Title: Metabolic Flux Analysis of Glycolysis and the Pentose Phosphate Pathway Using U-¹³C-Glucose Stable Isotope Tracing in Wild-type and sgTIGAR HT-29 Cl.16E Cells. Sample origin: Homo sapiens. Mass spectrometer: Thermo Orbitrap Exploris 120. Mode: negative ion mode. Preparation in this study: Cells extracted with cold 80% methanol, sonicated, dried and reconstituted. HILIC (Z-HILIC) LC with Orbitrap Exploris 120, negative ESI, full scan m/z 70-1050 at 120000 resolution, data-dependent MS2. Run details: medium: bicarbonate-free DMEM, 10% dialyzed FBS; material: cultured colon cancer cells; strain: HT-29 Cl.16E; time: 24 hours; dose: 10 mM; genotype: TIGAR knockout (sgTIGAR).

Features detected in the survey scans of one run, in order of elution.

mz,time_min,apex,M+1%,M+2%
167.997,5.12,2.1e5,-,-
296.052,5.12,1.9e6,11,-
202.079,5.12,9.2e5,16,-
203.087,5.12,4.2e5,-,-
429.104,5.12,3.5e5,-,-
467.060,5.12,3.0e5,14,-
903.181,5.12,2.8e5,39,-
529.007,5.12,2.4e5,-,-
521.983,5.12,2.3e5,-,-
704.098,5.12,2.0e5,-,-
779.311,5.13,1.5e6,13,8
759.244,5.13,1.1e6,34,14
78.959,5.13,1.0e6,-,-
771.284,5.13,6.9e5,20,10
615.092,5.13,4.6e5,26,-
300.029,5.13,4.0e5,22,-
272.007,5.13,2.9e5,-,-
88.040,5.13,2.6e5,-,-
236.031,5.13,2.6e5,-,-
92.034,5.13,5.3e5,-,-
460.058,5.13,3.9e5,-,-
324.094,5.13,3.7e5,-,-
619.224,5.13,3.2e5,-,-
571.215,5.13,2.4e5,20,-
567.202,5.13,2.4e5,-,-
627.251,5.14,7.8e5,-,-
607.184,5.14,5.6e5,26,-
118.051,5.14,3.2e5,-,-
542.061,5.14,3.2e5,-,-
400.037,5.14,2.5e5,-,-
625.244,5.14,2.4e5,-,-
459.194,5.14,2.3e5,-,-
203.023,5.14,2.8e5,-,-
624.064,5.14,2.0e5,-,-
416.145,5.15,1.5e6,-,-
389.126,5.15,2.7e5,-,-
116.972,5.15,2.5e5,-,-
116.929,5.16,9.1e5,-,-
143.991,5.16,5.3e5,-,-
469.029,5.18,2.7e5,16,-
223.020,5.19,4.0e5,-,-
447.034,5.19,2.2e5,-,-
116.929,5.20,1.0e6,-,-
410.987,5.20,2.8e5,14,-
574.994,5.20,2.1e5,18,-
143.991,5.20,7.1e5,-,-
387.026,5.20,4.6e5,-,-
305.023,5.21,6.3e5,-,-
116.973,5.21,3.2e5,-,-
346.056,5.24,3.8e5,15,-
351.073,5.24,7.1e5,-,-
352.076,5.24,6.0e5,-,-
353.079,5.24,4.1e5,-,-
354.083,5.24,2.1e5,-,-
306.077,5.26,1.5e6,12,4
194.906,5.26,1.3e6,-,-
308.083,5.26,6.7e5,35,5
311.093,5.26,5.0e5,28,-
310.090,5.26,4.7e5,-,-
328.059,5.26,3.1e5,13,-
276.102,5.26,3.1e5,8,-
195.906,5.26,2.2e5,13,-
114.056,5.26,2.1e5,-,-
382.122,5.26,4.1e5,9,-
78.959,5.26,1.1e6,-,-
110.985,5.26,3.5e5,-,-
296.973,5.26,2.0e5,-,-
167.066,5.27,8.0e5,-,-
675.155,5.27,5.1e5,58,31
669.135,5.27,4.6e5,21,-
161.046,5.27,4.6e5,7,28
165.059,5.27,3.4e5,-,-
674.151,5.28,6.9e5,-,-
91.050,5.31,5.4e5,-,-
321.130,5.32,2.9e5,-,-
74.682,5.32,2.1e5,-,-
654.073,5.32,4.5e5,54,35
734.110,5.32,2.2e5,62,47
694.117,5.33,7.4e5,-,-
572.069,5.33,6.6e5,-,-
567.052,5.33,5.0e5,13,-
689.101,5.33,4.9e5,23,-
92.034,5.33,4.6e5,-,-
573.073,5.33,4.6e5,55,27
548.081,5.33,4.4e5,-,-
136.024,5.33,3.4e5,-,-
749.122,5.33,3.0e5,28,-
649.056,5.33,2.8e5,17,-
148.053,5.33,7.2e5,-,-
695.121,5.33,5.9e5,58,27
149.056,5.33,5.8e5,-,-
754.139,5.33,4.7e5,-,-
755.142,5.33,4.1e5,70,29
134.047,5.33,3.9e5,-,-
197.040,5.33,2.9e5,-,-
158.939,5.33,2.3e5,-,-
540.054,5.34,2.0e6,18,6
549.084,5.34,1.1e6,-,-
318.077,5.34,7.3e5,12,-
671.132,5.34,6.0e5,-,-
544.067,5.34,3.5e5,-,-
74.682,5.34,2.9e5,-,-
106.069,5.34,1.6e6,-,-
662.102,5.34,9.4e5,24,11
236.040,5.34,7.6e5,-,-
195.033,5.34,6.4e5,-,-
235.037,5.34,4.1e5,-,-
323.093,5.34,2.9e5,-,-
322.090,5.34,2.8e5,-,-
670.129,5.34,2.7e5,-,-
231.023,5.34,2.2e5,-,-
666.115,5.34,2.1e5,-,-
255.048,5.34,2.1e5,-,-
74.794,5.34,2.0e5,-,-
102.056,5.35,9.4e5,-,-
134.047,5.35,4.6e5,-,-
320.083,5.35,4.6e5,-,-
89.024,5.35,4.4e5,-,-
169.973,5.35,3.3e5,-,-
137.028,5.35,5.2e5,-,-
845.184,5.35,4.3e5,-,-
170.057,5.35,3.2e5,-,-
863.152,5.35,3.1e5,41,78
235.112,5.35,2.5e5,-,-
111.009,5.36,1.3e6,-,-
846.188,5.36,7.3e5,60,38
231.099,5.36,6.9e5,-,-
841.171,5.36,5.5e5,47,42
824.206,5.36,3.7e5,62,37
844.180,5.36,3.4e5,-,-
867.165,5.36,3.3e5,-,-
421.158,5.36,2.7e5,-,-
234.109,5.36,2.6e5,-,-
840.167,5.36,2.6e5,-,-
188.984,5.36,2.2e5,-,-
819.188,5.36,2.0e5,-,-
200.986,5.36,1.9e6,12,7
197.040,5.36,1.6e6,-,-
186.981,5.36,6.9e5,-,-
868.169,5.36,4.6e5,73,34
195.051,5.36,4.6e5,-,-
170.035,5.36,4.5e5,-,-
317.088,5.36,3.7e5,-,-
87.009,5.36,2.7e5,-,-
823.202,5.36,2.3e5,-,-
129.019,5.36,2.1e5,-,-
542.127,5.36,2.1e5,57,-
320.098,5.36,1.8e6,-,-
319.094,5.36,1.1e6,-,-
203.087,5.36,1.1e6,-,-
113.016,5.36,9.3e5,-,-
116.026,5.36,8.0e5,-,-
250.988,5.36,7.4e5,-,-
185.977,5.36,5.9e5,19,-
366.068,5.36,5.8e5,-,-
364.062,5.36,5.1e5,-,-
171.038,5.36,4.7e5,-,-
341.076,5.36,4.0e5,-,-
156.996,5.36,3.2e5,-,-
152.060,5.36,2.8e5,-,-
541.124,5.36,2.4e5,-,-
142.991,5.36,2.3e5,-,-
165.960,5.36,2.2e5,-,-
72.993,5.36,2.1e5,-,-
322.104,5.37,2.0e6,-,-
173.045,5.37,1.8e6,-,-
201.071,5.37,1.6e6,7,5
321.101,5.37,1.4e6,-,-
347.096,5.37,8.7e5,-,-
344.086,5.37,8.2e5,-,-
118.014,5.37,7.9e5,-,-
345.090,5.37,7.5e5,-,-
368.075,5.37,7.4e5,-,-
114.019,5.37,6.9e5,-,-
369.078,5.37,6.7e5,-,-
183.971,5.37,4.9e5,22,-
152.064,5.37,4.3e5,-,-
318.091,5.37,4.1e5,-,-
343.083,5.37,3.9e5,-,-
363.058,5.37,2.9e5,-,-
538.113,5.37,2.8e5,-,-
537.110,5.37,2.5e5,-,-
231.974,5.37,2.2e5,-,-
379.136,5.37,2.1e5,-,-
340.073,5.37,2.0e5,-,-
195.033,5.37,2.1e6,-,-
111.009,5.37,1.9e6,-,-
346.093,5.37,9.8e5,-,-
172.041,5.37,9.8e5,-,-
342.080,5.37,6.5e5,-,-
168.028,5.37,5.5e5,-,-
249.985,5.37,5.4e5,-,-
367.072,5.37,5.0e5,-,-
73.021,5.37,3.9e5,-,-
447.090,5.37,3.2e5,-,-
540.120,5.37,2.8e5,-,-
209.068,5.37,2.6e5,-,-
816.145,5.37,2.6e5,69,31
365.065,5.37,2.4e5,-,-
167.967,5.37,2.3e5,-,-
93.009,5.37,2.2e5,-,-
225.091,5.38,1.5e6,-,-
115.022,5.38,9.0e5,-,-
223.084,5.38,8.2e5,-,-
112.012,5.38,8.1e5,-,-
92.034,5.38,7.5e5,-,-
372.963,5.38,6.5e5,-,-
210.071,5.38,5.1e5,-,-
404.559,5.38,4.6e5,-,-
247.104,5.38,4.2e5,-,-
207.061,5.38,3.8e5,-,-
204.051,5.38,3.3e5,-,-
208.083,5.38,3.3e5,-,-
476.139,5.38,3.1e5,-,-
239.077,5.38,2.9e5,-,-
469.072,5.38,2.6e5,-,-
247.978,5.38,2.4e5,-,-
118.041,5.38,2.4e5,-,-
385.052,5.38,2.2e5,-,-
232.977,5.38,2.1e5,-,-
309.092,5.38,1.5e6,-,-
306.082,5.38,9.9e5,-,-
308.089,5.38,9.4e5,-,-
407.067,5.38,9.0e5,78,-
310.096,5.38,8.7e5,-,-
74.024,5.38,8.1e5,-,-
307.085,5.38,6.5e5,-,-
224.087,5.38,6.4e5,-,-
221.077,5.38,6.0e5,-,-
305.079,5.38,6.0e5,-,-
211.075,5.38,3.9e5,-,-
304.075,5.38,3.2e5,-,-
71.014,5.38,3.0e5,-,-
99.926,5.38,2.6e5,-,-
468.069,5.38,2.2e5,-,-
406.566,5.38,2.2e5,-,-
118.014,5.39,1.7e6,-,-
173.009,5.39,1.4e6,9,16
89.044,5.39,9.3e5,-,-
117.010,5.39,7.9e5,-,-
118.033,5.39,6.3e5,-,-
117.030,5.39,4.9e5,-,-
331.074,5.39,4.3e5,-,-
330.071,5.39,3.1e5,-,-
154.999,5.39,2.5e5,-,-
815.142,5.39,2.4e5,-,-
329.067,5.39,2.2e5,-,-
332.078,5.39,2.2e5,-,-
328.064,5.39,2.2e5,-,-
303.072,5.39,2.1e5,-,-
350.046,5.39,2.1e5,-,-
88.040,5.39,1.8e6,-,-
115.004,5.39,8.0e5,-,-
115.921,5.39,6.1e5,-,-
127.972,5.39,3.7e5,-,-
145.983,5.39,3.5e5,-,-
352.053,5.39,2.4e5,-,-
406.064,5.39,2.1e5,-,-
294.073,5.40,1.9e6,-,-
119.017,5.40,1.7e6,-,-
132.049,5.40,1.4e6,-,-
295.077,5.40,1.1e6,-,-
291.063,5.40,1.0e6,-,-
168.989,5.40,4.5e5,-,-
353.056,5.40,4.1e5,-,-
293.070,5.40,1.6e6,-,-
290.060,5.40,7.7e5,-,-
292.067,5.40,7.5e5,-,-
316.055,5.40,3.3e5,-,-
337.034,5.40,3.3e5,-,-
354.059,5.40,2.7e5,-,-
315.052,5.40,2.5e5,-,-
335.027,5.40,2.0e5,-,-
265.033,5.40,1.2e6,-,-
338.037,5.40,3.5e5,-,-
289.056,5.40,2.9e5,-,-
220.018,5.41,6.5e5,-,-
136.892,5.41,2.5e5,-,-
217.008,5.41,2.3e5,18,-
157.022,5.41,2.0e5,-,-
221.021,5.41,6.4e5,-,-
240.029,5.41,3.2e5,-,-
239.025,5.41,3.0e5,-,-
158.026,5.41,2.3e5,-,-
219.015,5.41,2.1e5,-,-
307.115,5.42,1.3e6,11,-
116.929,5.42,7.5e5,-,-
280.104,5.42,3.5e5,15,-
644.245,5.43,6.4e5,17,16
357.104,5.43,5.3e5,14,-
647.255,5.43,5.0e5,13,16
392.092,5.43,2.1e5,-,-
655.282,5.44,1.7e6,2,4
653.275,5.44,3.8e5,-,-
330.052,5.44,3.7e5,-,-
654.278,5.44,3.3e5,-,-
135.040,5.44,1.2e6,-,-
331.055,5.44,4.6e5,-,-
328.045,5.44,2.6e5,-,-
737.285,5.44,2.1e5,-,-
154.062,5.45,6.6e5,8,-
310.077,5.45,4.0e5,-,-
239.040,5.45,2.7e5,8,-
203.023,5.46,2.4e5,-,-
243.062,5.47,3.8e5,11,15
92.034,5.47,4.4e5,-,-
257.078,5.47,2.5e5,13,17
199.056,5.48,7.2e5,-,-
284.033,5.48,3.4e5,-,-
334.126,5.50,4.8e5,14,-
305.023,5.50,4.1e5,-,-
387.026,5.51,3.0e5,-,-
116.972,5.51,2.9e5,-,-
143.991,5.52,6.2e5,-,-
195.906,5.52,2.4e5,-,-
146.966,5.53,2.0e6,-,-
116.929,5.53,9.4e5,-,-
223.020,5.53,2.9e5,9,-
174.041,5.54,9.6e5,11,-
176.047,5.54,5.6e5,-,-
73.030,5.54,4.2e5,-,-
116.972,5.54,2.6e5,-,-
203.023,5.54,2.4e5,-,-
194.906,5.54,1.6e6,-,-
179.058,5.54,5.2e5,-,-
180.061,5.54,4.3e5,-,-
178.054,5.54,4.3e5,-,-
119.026,5.54,2.6e5,-,-
74.033,5.56,5.5e5,-,-
272.883,5.56,2.3e5,-,-
73.030,5.57,2.0e6,-,-
99.009,5.57,2.9e5,-,-
75.036,5.58,1.4e6,-,-
174.016,5.58,1.1e6,-,-
116.929,5.58,9.9e5,-,-
343.091,5.58,7.7e5,-,-
103.022,5.58,6.3e5,-,-
258.038,5.58,4.5e5,-,-
171.006,5.58,4.1e5,-,-
261.048,5.58,3.1e5,-,-
306.077,5.58,2.3e5,-,-
191.020,5.58,1.8e6,10,-
193.026,5.58,1.6e6,-,-
273.942,5.58,1.2e6,-,-
111.009,5.58,8.4e5,-,-
115.022,5.58,5.1e5,-,-
112.012,5.58,3.5e5,-,-
726.114,5.58,2.6e5,-,-
111.020,5.58,2.3e5,-,-
246.038,5.58,2.2e5,-,-
666.092,5.59,3.8e5,-,-
74.033,5.59,3.8e5,-,-
216.018,5.59,2.8e5,-,-
747.092,5.59,2.7e5,-,-
505.084,5.59,2.7e5,-,-
333.954,5.59,2.5e5,-,-
636.083,5.59,1.9e6,19,22
201.026,5.59,1.9e6,17,-
309.055,5.59,8.8e5,-,-
642.605,5.59,7.2e5,-,-
639.093,5.59,7.0e5,-,-
633.073,5.59,5.0e5,-,-
628.056,5.59,4.6e5,-,-
112.052,5.59,4.6e5,-,-
634.076,5.59,4.6e5,-,-
130.087,5.59,4.5e5,-,-
659.082,5.59,3.9e5,-,-
216.985,5.59,3.2e5,-,-
168.981,5.59,3.1e5,-,-
660.084,5.59,3.0e5,-,-
973.144,5.59,2.8e5,-,-
306.045,5.59,2.8e5,-,-
640.598,5.59,2.5e5,-,-
658.064,5.59,2.5e5,-,-
499.064,5.59,2.3e5,-,-
972.141,5.59,2.3e5,-,-
113.027,5.59,2.3e5,-,-
96.970,5.59,1.7e6,-,-
610.088,5.59,1.1e6,-,-
234.029,5.59,1.0e6,-,-
310.059,5.59,9.5e5,-,-
507.090,5.59,8.7e5,-,-
635.079,5.59,8.2e5,-,-
722.053,5.59,7.5e5,31,-
721.049,5.59,6.5e5,-,-
217.003,5.59,6.0e5,-,-
309.557,5.59,5.8e5,-,-
643.608,5.59,5.6e5,-,-
306.547,5.59,5.3e5,-,-
719.043,5.59,4.7e5,-,-
697.095,5.59,4.7e5,68,85
665.088,5.59,4.4e5,-,-
111.020,5.59,4.4e5,-,-
168.989,5.59,4.3e5,-,-
641.602,5.59,4.2e5,-,-
720.045,5.59,4.1e5,-,-
114.030,5.59,3.6e5,-,-
714.026,5.59,3.3e5,-,-
158.939,5.59,3.1e5,-,-
723.103,5.59,2.7e5,-,-
